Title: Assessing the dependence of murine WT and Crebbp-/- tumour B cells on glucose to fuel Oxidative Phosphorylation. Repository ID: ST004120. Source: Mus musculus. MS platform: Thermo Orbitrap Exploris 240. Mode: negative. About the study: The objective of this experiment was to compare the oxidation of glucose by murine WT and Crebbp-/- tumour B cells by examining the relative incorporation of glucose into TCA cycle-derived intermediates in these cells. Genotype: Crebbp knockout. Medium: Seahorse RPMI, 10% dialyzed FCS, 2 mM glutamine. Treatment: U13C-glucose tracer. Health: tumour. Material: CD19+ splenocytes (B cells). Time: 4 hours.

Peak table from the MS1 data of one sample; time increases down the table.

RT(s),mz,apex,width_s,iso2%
401,90.028,3.5e4,22,-
402,417.180,5.6e5,7,33
402,115.040,2.1e5,207,-
402,215.056,1.7e5,11,-
402,130.957,1.6e5,6,-
402,668.233,1.5e5,9,42
402,310.130,1.2e5,8,-
402,268.901,1.0e5,6,-
402,726.192,8.3e4,7,-
402,228.009,7.1e4,9,-
402,728.189,5.7e4,7,-
402,422.159,5.1e4,7,-
402,74.962,4.9e4,19,-
402,172.062,4.9e4,40,-
402,189.077,4.7e4,93,-
402,170.046,4.3e4,88,-
402,300.040,4.1e4,10,-
402,158.045,4.1e4,48,-
402,193.014,4.0e4,5,-
402,190.036,3.8e4,39,-
402,240.088,3.6e4,23,-
402,102.028,3.3e4,71,-
402,169.087,3.1e4,45,-
402,244.023,3.1e4,6,-
403,184.062,1.9e5,102,-
403,132.868,9.4e4,37,-
403,176.826,7.5e4,12,-
403,311.114,6.6e4,11,-
403,216.088,6.5e4,7,-
404,168.836,5.3e5,13,-
404,172.830,4.3e5,13,43
404,169.834,3.0e5,11,-
404,99.009,2.1e5,86,-
404,126.905,9.8e4,100,-
404,145.051,6.0e4,42,-
404,290.069,4.9e4,14,-
404,134.866,3.8e4,33,-
404,201.040,3.7e4,141,-
404,195.997,3.5e4,87,-
405,167.837,2.9e5,12,-
